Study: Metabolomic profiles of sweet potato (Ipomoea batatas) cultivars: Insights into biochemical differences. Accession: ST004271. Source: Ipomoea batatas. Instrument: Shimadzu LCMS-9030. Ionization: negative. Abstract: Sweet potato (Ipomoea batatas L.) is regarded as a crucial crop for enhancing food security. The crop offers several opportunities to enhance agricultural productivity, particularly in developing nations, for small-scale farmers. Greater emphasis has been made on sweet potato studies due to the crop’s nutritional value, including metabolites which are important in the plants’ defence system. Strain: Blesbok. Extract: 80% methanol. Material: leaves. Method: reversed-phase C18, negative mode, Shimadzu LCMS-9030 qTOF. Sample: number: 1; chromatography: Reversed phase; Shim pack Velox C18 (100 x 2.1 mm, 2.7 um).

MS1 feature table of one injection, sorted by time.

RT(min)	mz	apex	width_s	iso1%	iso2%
1.48	746.1428	1.5e3	15	-	-
1.48	353.6560	1.4e3	3	-	-
1.48	353.3882	1.0e3	8	-	-
1.49	421.0703	2.5e3	19	-	-
1.49	731.1703	2.3e3	12	-	-
1.49	354.1870	1.1e3	9	-	-
1.49	345.1192	9.2e2	10	-	-
1.49	354.2083	2.4e3	15	-	-
1.49	354.0551	9.2e2	6	-	-
1.49	353.4851	1.4e3	12	-	-
1.49	353.6216	1.4e3	6	-	-
1.49	354.3021	1.3e3	16	-	-
1.49	354.3895	1.1e3	14	-	-
1.50	453.0130	2.3e3	19	35	-
1.50	356.0981	2.0e3	17	-	-
1.50	354.3658	1.1e3	17	-	-
1.50	745.1398	3.2e3	15	-	-
1.50	353.5959	1.5e3	2	-	-
1.51	709.1901	3.4e3	14	30	-
1.51	354.2315	1.6e3	17	34	-
1.51	723.1788	1.3e3	11	-	-
1.51	353.9513	1.3e3	1	-	-
1.51	353.4290	9.1e2	3	-	-
1.51	179.0348	1.8e3	15	-	-
1.51	353.7248	1.1e3	3	-	-
1.51	715.1706	9.9e2	10	-	-
1.51	751.1479	2.1e3	16	-	-
1.51	354.2771	1.3e3	16	54	-
1.52	707.3447	1.8e3	3	-	-
1.52	353.9206	1.2e3	3	-	-
1.52	354.4332	9.8e2	14	-	-
1.52	761.1018	1.9e3	12	-	-
1.52	353.3665	1.0e3	7	-	-
1.52	354.3254	1.1e3	15	-	-
1.53	353.6362	1.5e3	2	-	-
1.53	354.3444	1.2e3	11	-	-
1.53	353.6508	1.3e3	3	-	-
1.53	354.5137	1.0e3	14	-	-
1.54	452.0059	1.2e3	20	-	-
1.55	353.9567	1.4e3	3	-	-
1.55	135.0447	1.3e3	11	-	-
1.55	353.6780	9.3e2	3	-	-
1.55	365.0175	2.5e3	7	-	-
1.55	353.6952	9.4e2	4	-	-
1.56	353.3032	1.3e3	3	-	-
1.56	339.1299	1.0e3	11	-	-
1.56	178.9884	2.0e3	2	-	-
1.56	411.0465	1.8e3	22	-	-
1.57	353.2192	3.5e3	2	-	-
1.57	413.0446	9.3e2	6	-	-
1.59	365.0093	2.3e3	4	-	-
1.59	178.9936	2.2e3	1	-	-
1.59	353.4902	1.8e3	1	-	-
1.59	353.6713	1.5e3	2	-	-
1.59	443.0577	1.8e3	22	-	-
1.59	691.1521	1.6e3	5	-	-
1.60	353.2787	1.4e3	1	-	-
1.61	353.2233	2.1e3	3	-	-
1.63	438.0652	1.0e3	6	-	-
1.67	374.0372	1.1e3	7	-	-
1.67	375.0308	2.0e3	9	-	-
1.67	299.0774	2.1e3	7	-	-
1.68	448.1184	1.3e3	7	-	-
1.68	404.0840	1.1e3	9	-	-
1.69	383.0622	1.5e3	8	-	-
1.70	342.0917	2.9e3	12	-	-
1.70	285.0615	9.9e2	10	-	-
1.70	400.0527	1.4e3	8	-	-
1.75	343.0972	1.1e3	9	-	-
1.75	219.0510	2.0e3	12	-	-
1.75	379.0693	1.5e3	2	-	-
1.78	461.1313	1.6e3	14	-	-
1.80	365.0014	1.6e3	12	-	-
1.84	503.1414	2.1e3	22	-	-
1.84	386.1460	9.9e2	13	-	-
1.84	238.0721	9.9e2	9	-	-
1.87	323.1165	1.0e3	8	-	-
1.91	379.0651	2.8e3	15	-	-
1.92	312.0808	2.5e3	14	-	-
1.92	396.0553	2.0e3	14	-	-
1.93	173.0453	2.1e3	12	-	-
1.95	321.1015	3.7e3	16	-	-
1.99	534.1347	1.8e3	20	-	-
2.00	343.1019	1.3e3	19	-	-
2.01	289.0719	1.2e3	11	-	-
2.02	361.0841	1.1e3	13	-	-
2.03	406.0846	9.7e2	3	-	-
2.03	344.0996	1.4e3	8	-	-
2.04	334.0699	1.1e3	9	-	-
2.05	427.0648	3.4e3	15	-	-
2.05	404.0840	9.8e2	14	-	-
2.05	407.0581	1.5e3	15	-	-
2.05	360.0810	3.5e3	15	-	-
2.06	405.0598	2.4e3	13	-	-
2.08	395.0544	1.3e3	15	-	-
2.08	179.0348	1.3e3	11	-	-
2.09	339.1299	2.1e3	9	-	-
2.10	405.0832	2.5e3	17	-	-
2.11	377.0649	1.5e3	10	-	-
2.12	729.1684	9.9e2	12	-	-
2.13	305.0701	3.7e3	27	-	-
2.17	340.0758	1.7e3	13	-	-
2.19	402.0680	1.2e3	12	-	-
2.20	335.0806	1.4e3	21	-	-
2.21	177.0189	1.6e3	8	-	-
2.21	175.0609	1.0e3	9	-	-
2.22	371.0900	1.2e3	18	-	-
2.22	375.0699	2.9e3	16	28	-
2.23	355.0941	1.3e3	14	-	-
2.23	421.0750	1.2e3	16	-	-
2.23	403.1611	1.8e3	17	-	-
2.25	727.1952	1.8e3	21	-	-
2.28	120.9960	1.8e3	13	-	-
2.29	391.0648	1.3e3	19	-	-
2.31	307.0258	1.4e3	14	-	-
2.33	438.0723	9.5e2	17	-	-
2.34	427.0422	1.1e3	13	-	-
2.35	409.0756	1.2e3	16	-	-
2.36	437.0707	3.7e3	20	-	-
2.36	285.0440	2.9e3	13	-	-
2.36	468.0009	9.2e2	5	-	-
2.40	377.0824	9.5e2	2	-	-
2.42	299.0772	1.2e3	8	-	-
2.44	313.0933	9.9e2	15	-	-
2.48	706.1722	9.4e2	8	-	-
2.48	342.0891	2.7e3	11	-	-
2.49	305.1066	2.3e3	14	18	-
2.49	332.0590	1.7e3	9	-	-
2.52	705.1685	2.0e3	11	-	-
2.53	343.0983	1.2e3	8	-	-
2.54	175.0609	3.6e3	10	-	-
2.56	503.1413	1.7e3	11	30	-
2.60	399.0937	2.5e3	21	-	-
2.70	417.1042	3.5e3	17	-	-
2.77	126.9045	1.8e3	123	-	-
2.80	343.1030	3.6e3	12	-	-
2.81	539.1112	1.0e3	14	-	-
2.87	409.0757	2.6e3	7	-	-
2.88	484.1038	3.2e3	15	-	-
2.88	506.0862	9.3e2	11	-	-
2.90	247.0220	1.8e3	4	-	-
2.90	485.1038	1.1e3	14	-	-
2.90	323.9579	9.4e2	4	-	-
2.92	181.0399	2.0e3	7	-	-
2.92	443.0585	1.4e3	5	-	-
2.92	660.1599	9.2e2	6	-	-
2.93	367.0650	3.5e3	7	-	-
2.93	359.0774	2.5e3	5	26	-
2.93	541.1169	2.6e3	7	-	-
2.93	353.3007	1.6e3	1	-	-
2.94	437.0435	1.2e3	8	-	-
2.94	134.0368	1.2e3	5	-	-
2.94	353.2205	3.2e3	2	-	-
2.94	411.0470	1.7e3	8	-	-
2.94	751.1491	1.7e3	13	33	-
2.94	717.1665	1.6e3	11	58	-
2.95	586.0427	3.5e3	11	33	-
2.95	191.1379	1.5e3	2	-	-
2.95	542.1237	1.3e3	4	-	-
2.95	707.8540	1.0e3	2	-	-
2.96	533.1306	2.1e3	13	-	-
2.96	391.0451	9.9e2	10	-	-
2.96	368.0688	9.2e2	6	-	-
2.96	473.0400	1.6e3	14	-	-
2.97	353.5598	1.4e3	2	-	-
2.97	465.0694	1.1e3	5	-	-
2.97	707.3464	2.8e3	3	-	-
2.97	353.0100	2.5e3	1	-	-
2.97	708.5530	1.9e3	1	119	-
2.97	709.0304	1.6e3	1	-	-
2.97	729.3046	1.1e3	3	-	-
2.97	708.4512	1.1e3	2	-	-
2.97	135.0127	9.7e2	2	-	-
2.98	353.7598	1.3e3	2	-	-
2.99	707.4586	1.6e3	2	-	-
2.99	707.6788	1.3e3	3	51	-
2.99	708.1297	1.3e3	2	-	-
2.99	553.1197	1.2e3	8	-	-
2.99	707.6089	1.5e3	3	-	-
2.99	707.4447	1.5e3	2	-	-
2.99	730.3279	1.2e3	2	-	-
3.00	191.1285	1.0e3	2	-	-
3.00	353.5543	2.1e3	20	-	-
3.00	353.9887	1.3e3	2	-	-
3.00	708.6362	1.0e3	1	-	-
3.00	353.6985	1.9e3	4	-	-
3.01	707.8598	2.4e3	2	-	-
3.01	353.7214	1.9e3	4	-	-
3.01	708.0126	1.4e3	5	-	-
3.01	353.6502	9.2e2	6	-	-
3.01	515.1409	1.1e3	26	-	-
3.01	353.6634	1.1e3	4	51	-
3.01	354.0110	9.7e2	5	-	-
3.01	707.9248	1.1e3	2	-	-
3.01	135.0091	1.1e3	2	-	-
3.02	707.8160	2.5e3	2	-	-
3.02	177.0191	1.2e3	9	-	-
3.02	707.8804	1.2e3	1	-	-
3.03	707.5192	1.9e3	6	-	-
3.03	708.5989	1.4e3	1	-	-
3.03	709.3019	9.5e2	5	-	-
3.03	708.4475	2.1e3	4	-	-
3.03	353.3628	1.9e3	7	-	-
3.03	708.0398	1.8e3	2	-	-
3.03	353.9675	1.3e3	6	-	-
3.03	179.1332	1.1e3	1	-	-
3.03	135.0130	9.1e2	2	-	-
3.04	354.7463	1.1e3	7	-	-
3.04	353.7591	9.3e2	2	-	-
3.04	353.7876	1.9e3	16	-	-
3.05	707.6027	2.1e3	2	-	-
3.05	353.7249	2.1e3	2	-	-
3.05	707.8473	1.8e3	4	-	-
3.06	707.9554	2.1e3	4	-	-
3.07	708.3250	2.9e3	2	-	-
3.07	708.4706	2.8e3	4	-	-
3.07	354.1861	1.7e3	19	-	-
3.07	707.8005	1.3e3	2	-	-
3.07	707.9170	1.2e3	2	-	-
3.07	531.1150	2.3e3	12	-	-
3.07	708.9382	2.1e3	3	-	-
3.07	708.0576	1.3e3	4	-	-
3.07	465.0740	1.2e3	13	-	-
3.07	435.0703	3.8e3	26	-	-
3.07	354.2551	1.3e3	22	-	-
3.08	707.4763	2.6e3	5	-	-
3.08	707.6683	2.0e3	2	-	-
3.08	353.2774	1.2e3	8	-	-
3.08	353.7459	1.5e3	3	-	-
3.08	191.1356	1.5e3	2	-	-
3.08	708.5153	1.4e3	4	-	-
3.09	710.0590	1.2e3	9	-	-
3.09	857.2377	1.2e3	9	-	-
3.09	354.8127	1.1e3	22	-	-
3.09	747.1436	1.0e3	17	-	-
3.09	709.8268	1.2e3	1	-	-
3.10	707.1087	1.2e3	1	-	-
3.10	368.0724	9.8e2	6	-	-
3.10	356.0981	2.9e3	22	19	-
3.10	707.9407	2.1e3	2	-	-
3.10	707.8595	2.1e3	2	-	-
3.10	708.6499	2.0e3	1	-	-
3.10	353.3047	1.7e3	11	-	-
3.10	354.0539	1.4e3	9	-	-
3.10	389.0645	1.3e3	31	-	-
3.11	708.6759	1.3e3	4	-	-
3.11	191.1375	1.4e3	12	-	-
3.11	354.1675	9.4e2	11	-	-
3.11	354.3895	1.7e3	19	-	-
3.11	708.5153	1.5e3	2	-	-
3.12	353.7238	2.5e3	6	-	-
3.12	707.9115	2.3e3	2	-	-
3.12	354.3256	1.7e3	15	-	-
3.12	707.1224	1.3e3	1	81	-
3.12	715.1702	1.1e3	22	-	-
3.12	353.8140	1.0e3	8	-	-
3.12	353.6999	2.2e3	4	-	-
3.12	353.5263	1.5e3	11	-	-
3.12	709.3022	1.1e3	2	-	-
3.13	709.0890	2.4e3	3	-	-
3.13	353.5097	2.6e3	7	-	-
3.13	354.3447	1.9e3	21	-	-
3.13	707.6473	1.7e3	13	-	-
3.13	354.6336	9.5e2	12	-	-
3.14	709.6978	1.0e3	2	-	-
3.14	354.4106	1.6e3	21	-	-
3.14	709.5586	1.0e3	5	-	-
3.14	354.4577	1.5e3	20	-	-
3.15	353.6564	2.6e3	5	-	-
3.15	709.3384	2.6e3	3	-	-
3.15	707.4907	1.6e3	2	-	-
3.15	707.8449	2.5e3	8	-	-
3.15	353.4295	1.4e3	20	-	-
3.15	354.6900	1.3e3	17	-	-
3.15	191.1505	1.3e3	8	-	-
3.15	353.2885	1.3e3	15	-	-
3.15	708.9359	2.9e3	3	-	-
3.15	353.9451	2.0e3	14	-	-
3.15	354.3019	1.8e3	23	-	-
3.15	730.3325	9.7e2	3	-	-
3.15	385.0776	9.4e2	23	-	-
3.16	761.1008	3.8e3	20	-	-
3.16	708.9582	3.8e3	4	-	-
3.16	709.1209	3.3e3	6	44	-
3.16	708.7371	1.2e3	5	-	-
3.16	709.9225	1.0e3	2	-	-
3.16	452.0636	2.6e3	20	-	-
3.16	353.8550	1.4e3	3	-	-
3.16	709.8404	1.2e3	2	44	-
3.17	708.6171	2.2e3	3	67	-
3.17	355.2053	1.6e3	20	-	-
3.17	193.0606	1.3e3	19	-	-
3.17	744.6307	1.2e3	17	-	-
3.17	453.0584	1.1e3	16	-	-
3.17	708.9033	3.1e3	11	-	-
3.17	707.8759	2.8e3	5	-	-
3.17	353.6220	2.3e3	10	-	-
3.17	707.5282	2.2e3	6	-	-
3.17	353.9231	2.1e3	14	-	-
3.17	729.3276	2.0e3	2	-	-
3.17	707.7104	2.0e3	5	-	-
3.18	354.2083	2.6e3	23	52	-
3.18	708.4890	2.5e3	4	-	-
3.18	708.8660	2.4e3	12	-	-
3.18	353.3659	2.1e3	13	-	-
3.18	353.6788	1.9e3	14	-	-
3.18	721.1636	1.9e3	13	-	-
3.18	746.1420	1.5e3	21	-	-
3.18	354.7198	1.2e3	21	38	-
3.18	708.8342	2.3e3	9	-	-
3.18	353.7656	2.2e3	9	-	-
3.18	353.4157	1.6e3	17	-	-
3.18	708.6784	1.5e3	6	-	-
3.18	730.3470	1.3e3	2	-	-
3.18	707.8050	2.5e3	3	-	-
3.18	710.1240	2.3e3	1	-	-
3.18	708.5831	2.2e3	5	67	-
3.18	707.6117	2.1e3	8	-	-
3.18	708.8032	2.0e3	8	-	-
3.18	762.1043	1.6e3	15	-	-
3.18	707.4300	1.4e3	7	-	-
3.18	355.1794	1.2e3	20	-	-
3.19	353.3304	2.6e3	18	-	-
3.19	708.7682	2.5e3	11	46	-
3.19	709.9959	1.2e3	13	-	-
3.19	353.8816	9.8e2	5	-	-
3.19	922.1801	9.5e2	13	-	-
3.19	353.3895	2.4e3	14	-	-
3.19	353.4579	2.3e3	19	-	-
3.19	355.2301	1.0e3	20	-	-
3.19	354.3660	1.9e3	22	47	-
3.19	354.4332	1.6e3	20	-	-
3.19	354.5138	1.5e3	19	-	-
3.19	711.0660	9.3e2	4	-	-
3.20	707.7798	2.4e3	9	-	-
3.20	709.4080	1.8e3	12	85	-
3.20	729.3036	1.6e3	13	-	-
3.20	707.5540	1.4e3	4	-	-
3.20	710.0311	1.3e3	6	-	-
3.20	707.8226	1.3e3	2	-	-
3.20	730.3257	1.2e3	4	-	-
3.20	708.9356	2.9e3	5	-	-
3.20	707.5710	2.7e3	2	-	-
3.20	709.5410	2.2e3	3	-	-
3.20	354.2316	2.1e3	22	-	-
3.21	353.5780	2.5e3	6	-	-
3.21	354.2772	1.7e3	24	-	-
3.21	353.7458	1.7e3	7	-	-
3.21	354.4837	1.4e3	22	-	-
3.21	353.8139	1.2e3	6	-	-
3.21	708.9927	3.5e3	9	49	-
3.21	708.4595	2.8e3	7	-	-
3.21	709.0876	2.2e3	5	-	-
3.21	711.1949	2.7e3	16	-	-
3.21	353.4850	2.4e3	21	-	-
3.21	709.4504	2.1e3	8	68	-
3.21	680.1394	2.0e3	10	37	-
3.21	353.6630	1.2e3	2	-	-
3.21	709.6618	1.1e3	10	-	-
3.21	354.7887	1.1e3	12	-	-
3.22	709.0246	3.4e3	4	-	-
3.22	709.3386	3.1e3	3	-	-
3.22	706.1729	3.0e3	17	-	-
3.22	708.7074	1.4e3	5	-	-
3.22	354.8399	9.1e2	18	-	-
3.22	353.8973	1.7e3	1	-	-
3.22	353.9668	1.5e3	5	-	-
3.22	709.8036	1.3e3	1	-	-
3.22	453.0618	1.1e3	2	-	-
3.22	708.0210	2.5e3	8	73	-
3.22	353.6570	2.3e3	4	-	-
3.22	710.0856	2.1e3	4	-	-
3.22	353.8333	2.0e3	2	-	-
3.22	708.6437	1.5e3	7	-	-
3.22	709.5305	1.3e3	2	85	-
3.22	353.6095	1.2e3	3	-	-
3.23	707.9033	2.9e3	7	-	-
3.23	353.7239	2.3e3	7	-	-
3.23	353.6996	2.1e3	6	-	-
3.23	732.1736	2.0e3	19	-	-
3.23	325.0931	1.8e3	17	-	-
3.23	354.0535	1.2e3	5	-	-
3.23	707.0935	1.0e3	3	-	-
3.24	708.0793	2.6e3	6	-	-
3.24	352.0766	1.3e3	20	-	-
3.24	709.3678	2.1e3	12	-	-
3.24	191.1504	1.1e3	4	-	-
3.24	707.6867	1.1e3	11	-	-
3.25	707.5801	1.9e3	8	-	-
3.25	354.0327	1.5e3	12	-	-
3.25	354.0113	1.8e3	7	-	-
3.25	710.3349	1.3e3	8	-	-
3.25	707.4534	1.2e3	4	-	-
3.25	709.7754	9.9e2	3	-	-
3.25	354.7476	1.4e3	14	-	-
3.25	710.0956	1.4e3	2	-	-
3.26	351.0724	2.8e3	25	-	-
3.26	709.6622	9.4e2	2	-	-
3.26	443.0837	2.9e3	23	-	-
3.26	729.3197	2.9e3	2	-	-
